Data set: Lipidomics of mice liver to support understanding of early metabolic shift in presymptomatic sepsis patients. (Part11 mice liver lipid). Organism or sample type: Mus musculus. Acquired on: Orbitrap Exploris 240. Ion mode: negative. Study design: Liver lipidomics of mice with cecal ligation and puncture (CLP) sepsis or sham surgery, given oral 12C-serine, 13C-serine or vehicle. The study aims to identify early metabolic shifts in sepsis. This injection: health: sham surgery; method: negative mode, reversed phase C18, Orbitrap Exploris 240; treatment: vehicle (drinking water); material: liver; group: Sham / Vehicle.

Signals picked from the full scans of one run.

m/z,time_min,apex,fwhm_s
228.960,6.91,3.0e5,22
565.281,6.91,1.0e5,30
313.054,6.91,1.0e5,23
347.020,6.91,8.6e4,24
675.520,6.92,9.5e4,5
248.960,6.92,9.3e4,22
274.960,6.93,9.0e4,19
222.985,6.94,7.6e4,30
204.974,6.95,2.4e5,22
885.551,6.95,9.4e4,7
1014.557,6.95,8.5e4,10
467.190,6.95,7.2e4,16
947.573,6.96,6.9e4,7
512.166,6.97,1.1e5,15
1012.550,6.98,4.3e5,10
893.565,6.98,1.8e5,10
990.555,6.98,1.4e5,9
1080.531,6.98,1.3e5,19
212.946,6.98,9.7e4,14
1090.493,6.98,7.5e4,10
1210.497,6.98,7.5e4,11
1058.543,6.98,7.2e4,9
1092.500,6.98,6.8e4,7
1004.522,6.98,6.8e4,9
866.546,6.99,4.5e5,9
856.511,6.99,4.5e5,8
928.538,6.99,2.8e5,9
1142.510,6.99,2.0e5,10
960.536,6.99,1.7e5,9
1010.555,6.99,1.3e5,7
788.523,6.99,1.0e5,9
950.500,6.99,1.0e5,8
225.002,6.99,9.2e4,14
1038.550,6.99,9.1e4,9
257.955,6.99,8.7e4,16
348.984,6.99,8.4e4,14
877.124,6.99,8.2e4,9
1024.508,6.99,7.4e4,11
932.496,6.99,6.9e4,8
918.481,7.01,3.5e5,8
924.499,7.01,1.9e5,8
986.471,7.01,1.9e5,10
1136.491,7.01,1.6e5,9
1028.523,7.01,1.2e5,8
543.224,7.01,9.1e4,16
1272.465,7.01,8.2e4,10
260.932,7.01,7.4e4,16
249.978,7.02,4.6e5,3
235.926,7.02,3.0e5,5
239.949,7.02,2.3e5,5
225.897,7.02,2.2e5,5
217.865,7.02,1.7e5,10
229.921,7.02,1.7e5,9
229.874,7.02,1.4e5,15
1204.478,7.02,1.3e5,10
504.135,7.02,1.0e5,20
1067.499,7.02,9.7e4,6
241.946,7.02,8.2e4,13
271.921,7.02,7.6e4,15
892.487,7.02,7.4e4,8
205.988,7.02,7.0e4,7
306.937,7.03,1.6e5,22
869.548,7.03,1.1e5,8
211.949,7.03,9.5e4,22
1018.498,7.03,8.3e4,11
252.997,7.04,3.0e5,24
271.007,7.04,1.9e5,22
750.507,7.04,1.0e5,7
207.837,7.05,2.6e5,10
215.868,7.05,2.5e5,9
205.840,7.05,1.8e5,11
502.137,7.05,1.3e5,21
231.917,7.05,1.1e5,13
212.911,7.05,9.7e4,7
209.834,7.05,8.0e4,17
263.889,7.05,8.0e4,11
288.936,7.06,2.3e5,20
712.492,7.06,1.4e5,8
254.957,7.07,1.8e5,20
570.846,7.09,1.1e5,9
261.892,7.09,1.1e5,20
226.966,7.09,7.5e4,11
219.845,7.10,4.1e5,19
378.918,7.10,1.2e5,11
440.889,7.12,2.2e5,10
310.931,7.12,1.8e5,12
372.901,7.12,1.7e5,20
508.876,7.12,1.3e5,9
255.822,7.12,1.2e5,10
502.859,7.12,1.2e5,10
294.885,7.12,1.1e5,13
434.872,7.12,1.0e5,20
638.834,7.12,7.7e4,7
221.842,7.13,2.7e5,20
898.087,7.13,2.6e5,5
896.089,7.13,2.1e5,5
248.900,7.13,1.1e5,11
242.943,7.14,3.6e5,19
859.198,7.14,1.4e5,5
906.501,7.14,7.6e4,7
701.297,7.15,1.7e5,6
257.819,7.15,1.1e5,11
576.863,7.15,7.7e4,9
906.118,7.16,1.8e5,6
790.539,7.16,1.7e5,7
844.531,7.16,1.4e5,7
937.176,7.16,9.0e4,5
492.109,7.16,8.5e4,20
308.908,7.16,7.8e4,20
494.106,7.17,1.1e5,12
1151.480,7.18,2.0e5,4
1167.448,7.18,1.7e5,4
1037.496,7.18,1.4e5,4
1099.462,7.18,1.3e5,3
1073.466,7.18,1.1e5,3
1011.495,7.18,9.7e4,3
1089.445,7.18,7.8e4,2
1219.466,7.18,7.8e4,3
1235.437,7.18,7.3e4,5
1001.519,7.19,4.5e5,7
1005.495,7.19,2.7e5,3
943.507,7.19,2.5e5,5
969.510,7.19,2.2e5,8
1092.492,7.19,1.3e5,4
1089.510,7.19,1.2e5,4
1051.501,7.19,8.0e4,5
983.517,7.20,4.1e5,6
585.328,7.20,3.2e5,5
231.932,7.20,2.9e5,9
223.028,7.20,2.0e5,14
999.528,7.20,1.5e5,5
554.479,7.20,1.2e5,5
973.521,7.20,1.1e5,5
362.875,7.20,1.0e5,5
1154.465,7.20,1.0e5,5
1027.481,7.20,1.0e5,4
863.163,7.20,9.0e4,3
1014.484,7.20,9.0e4,4
882.451,7.20,8.9e4,3
1145.463,7.20,8.6e4,4
727.108,7.20,8.3e4,4
987.475,7.20,7.9e4,4
449.312,7.20,7.6e4,4
1087.482,7.20,7.4e4,5
817.158,7.21,1.8e5,5
985.472,7.21,1.6e5,6
1030.469,7.21,1.4e5,5
911.530,7.21,1.1e5,5
622.467,7.21,1.1e5,4
984.466,7.21,9.2e4,5
221.385,7.21,7.0e4,4
861.550,7.23,1.2e5,5
344.135,7.23,1.1e5,12
371.065,7.23,7.8e4,4
993.473,7.24,1.3e5,5
221.391,7.24,1.1e5,7
491.359,7.25,4.5e5,31
343.995,7.25,1.9e5,16
203.074,7.26,3.2e5,8
313.078,7.26,1.0e5,6
297.047,7.26,8.4e4,7
421.226,7.27,2.4e5,14
201.071,7.27,2.0e5,8
685.481,7.27,1.3e5,21
819.532,7.27,1.3e5,14
885.458,7.28,3.3e5,8
767.540,7.28,1.2e5,6
227.495,7.28,1.1e5,10
949.439,7.29,1.2e5,9
291.200,7.29,9.8e4,14
897.555,7.29,9.8e4,8
305.216,7.29,8.6e4,4
832.504,7.30,3.1e5,19
876.490,7.30,2.3e5,13
902.592,7.30,2.2e5,7
847.479,7.31,1.8e5,16
863.435,7.31,8.6e4,7
762.580,7.32,3.2e5,9
818.530,7.32,2.9e5,14
940.540,7.32,2.0e5,14
803.196,7.32,1.5e5,10
960.537,7.32,1.5e5,7
825.504,7.32,1.3e5,10
277.184,7.32,1.3e5,10
206.643,7.32,1.1e5,11
916.431,7.32,1.0e5,8
843.549,7.33,3.3e5,16
860.474,7.33,3.2e5,12
896.487,7.33,2.9e5,6
883.454,7.33,8.4e4,5
227.492,7.33,8.1e4,3
911.571,7.34,3.5e5,7
817.534,7.34,3.5e5,14
910.524,7.34,2.5e5,16
846.468,7.34,2.3e5,10
804.197,7.34,1.3e5,10
978.512,7.34,1.1e5,11
962.535,7.36,4.3e5,9
924.481,7.36,3.6e5,9
908.439,7.36,2.0e5,5
907.434,7.36,1.9e5,5
1017.488,7.36,1.6e5,7
946.496,7.36,1.5e5,15
1085.478,7.36,1.3e5,6
966.470,7.36,1.2e5,7
910.440,7.36,1.1e5,7
976.425,7.36,9.6e4,4
942.544,7.36,9.6e4,5
878.524,7.37,3.7e5,14
820.466,7.37,2.2e5,7
884.517,7.37,2.2e5,7
1028.440,7.37,1.2e5,9
972.498,7.37,1.1e5,11
1090.411,7.37,1.0e5,7
1030.523,7.37,1.0e5,6
822.467,7.37,9.3e4,6
944.475,7.37,8.8e4,4
969.498,7.37,7.2e4,4
888.451,7.37,6.9e4,7
882.452,7.38,1.5e5,7
1022.423,7.38,1.4e5,14
235.926,7.39,3.2e5,3
239.949,7.39,2.8e5,3
225.897,7.39,1.9e5,3
215.868,7.39,1.7e5,6
229.874,7.39,1.7e5,8
1086.476,7.39,1.6e5,11
512.166,7.39,1.5e5,8
207.837,7.39,1.5e5,8
522.195,7.39,1.4e5,5
212.911,7.39,1.2e5,4
229.920,7.39,1.2e5,3
239.903,7.39,1.2e5,14
271.921,7.39,1.1e5,5
205.840,7.39,1.0e5,5
241.946,7.39,9.4e4,4
952.505,7.39,8.6e4,5
1154.462,7.40,1.0e5,7
950.433,7.40,1.0e5,9
504.134,7.40,9.6e4,9
1014.483,7.40,8.6e4,9
228.960,7.41,2.2e5,8
1092.494,7.41,1.8e5,6
746.513,7.41,1.2e5,7
1030.459,7.41,8.3e4,8
495.244,7.41,8.2e4,7
257.955,7.41,8.0e4,8
341.049,7.42,2.9e5,8
204.974,7.42,1.4e5,8
372.901,7.42,9.7e4,6
440.889,7.42,8.4e4,5
300.013,7.42,7.5e4,6
308.908,7.42,7.5e4,7
304.914,7.43,4.2e5,8
219.845,7.43,2.3e5,7
252.997,7.43,2.2e5,8
221.842,7.43,1.8e5,8
271.007,7.43,1.6e5,8
502.138,7.43,1.2e5,9
248.900,7.43,8.5e4,6
310.931,7.43,8.2e4,6
973.509,7.43,7.6e4,7
306.937,7.44,1.5e5,6
288.936,7.44,1.4e5,7
254.956,7.44,1.2e5,6
1118.506,7.44,9.5e4,7
834.525,7.44,8.1e4,9
434.872,7.44,7.2e4,6
348.984,7.44,7.0e4,4
565.281,7.44,7.0e4,6
988.547,7.45,2.4e5,10
242.943,7.45,2.2e5,7
900.494,7.45,1.3e5,11
1040.486,7.45,1.0e5,8
248.960,7.45,1.0e5,9
222.028,7.45,8.6e4,8
211.949,7.45,7.8e4,7
986.469,7.47,3.3e5,5
1050.521,7.47,3.0e5,7
903.149,7.47,2.0e5,5
886.492,7.47,1.7e5,3
1048.439,7.47,1.2e5,5
749.581,7.47,1.1e5,9
1112.491,7.47,9.9e4,7
963.475,7.47,8.7e4,10
986.552,7.47,6.9e4,5
924.497,7.48,3.4e5,6
896.185,7.48,2.5e5,5
844.550,7.48,1.7e5,12
904.540,7.48,1.6e5,7
833.512,7.48,1.4e5,5
869.565,7.48,1.3e5,9
966.554,7.48,1.1e5,7
911.531,7.48,1.0e5,5
908.468,7.48,1.0e5,3
1054.455,7.48,1.0e5,9
859.185,7.48,9.1e4,4
815.505,7.48,8.1e4,5
543.224,7.48,7.8e4,6
934.452,7.48,7.5e4,4
1180.477,7.48,7.4e4,5
1002.442,7.48,7.3e4,3
212.947,7.48,6.9e4,7
864.575,7.49,4.0e5,8
842.546,7.49,3.8e5,8
894.480,7.49,2.2e5,9
932.104,7.49,1.8e5,5
848.482,7.49,1.2e5,5
992.484,7.49,1.1e5,6
931.151,7.49,7.2e4,3
940.472,7.49,6.9e4,5
648.482,7.50,3.6e5,6
570.466,7.50,2.2e5,5
872.485,7.50,1.7e5,5
902.504,7.50,1.5e5,6
597.485,7.50,1.3e5,4
203.087,7.51,4.5e5,11
933.104,7.51,1.8e5,5
951.498,7.51,1.6e5,14
894.160,7.51,8.1e4,7
729.106,7.52,4.3e5,6
815.178,7.52,3.9e5,7
744.562,7.52,2.9e5,9
201.071,7.52,2.0e5,11
203.074,7.52,1.9e5,10
653.088,7.52,1.7e5,7
923.501,7.52,1.4e5,18
671.099,7.52,9.7e4,5
893.160,7.52,7.4e4,8
937.542,7.53,1.3e5,15
235.926,7.54,3.7e5,3
225.897,7.54,1.7e5,5
789.576,7.54,1.1e5,4
655.067,7.54,1.1e5,8
874.494,7.54,1.0e5,6
950.493,7.55,2.7e5,15
993.487,7.55,2.5e5,7
203.082,7.55,2.0e5,12
834.566,7.55,1.4e5,9
952.491,7.55,1.2e5,14
227.495,7.55,1.1e5,13
803.642,7.56,2.2e5,8
745.566,7.56,1.5e5,7
802.713,7.56,1.2e5,4
200.894,7.56,1.0e5,8
918.542,7.58,1.6e5,14
685.151,7.58,1.2e5,6
877.578,7.58,1.2e5,10
935.527,7.58,1.1e5,11
200.643,7.60,1.9e5,9
870.491,7.60,1.0e5,8
819.550,7.61,4.6e5,23
742.539,7.61,2.3e5,8
984.530,7.61,1.4e5,19
641.107,7.61,1.3e5,7
916.540,7.62,3.9e5,12
505.051,7.62,1.9e5,7
948.492,7.62,1.3e5,18
445.084,7.62,9.7e4,8
445.238,7.62,8.0e4,7
936.539,7.63,2.2e5,16
757.190,7.63,2.0e5,7
607.328,7.64,3.4e5,12
922.497,7.64,2.7e5,17
593.122,7.64,2.4e5,7
758.191,7.64,1.6e5,6
1002.510,7.64,1.6e5,8
465.247,7.64,1.3e5,33
1032.531,7.64,1.2e5,18
836.545,7.64,1.2e5,10
956.488,7.64,1.0e5,6
417.207,7.64,8.1e4,7
886.517,7.65,4.6e5,9
1063.480,7.65,2.3e5,7
940.540,7.65,1.6e5,7
535.288,7.65,1.1e5,7
565.281,7.65,1.1e5,12
939.480,7.65,1.0e5,5
717.143,7.65,9.3e4,5
992.477,7.65,9.0e4,8
871.182,7.66,2.5e5,7
1022.495,7.66,8.2e4,7
495.245,7.66,7.3e4,5
1006.522,7.67,1.9e5,9
829.193,7.67,1.4e5,5
944.488,7.67,9.8e4,8
985.529,7.67,8.2e4,7
939.538,7.68,4.4e5,9
873.157,7.68,3.4e5,7
1068.494,7.68,3.1e5,10
1062.476,7.68,2.8e5,15
1130.463,7.68,2.4e5,8
954.508,7.68,2.2e5,13
793.168,7.68,2.0e5,7
990.481,7.68,1.9e5,7
1016.484,7.68,1.4e5,26
888.532,7.68,1.4e5,20
928.505,7.68,1.3e5,10
1006.458,7.68,1.3e5,10
938.475,7.68,1.2e5,17
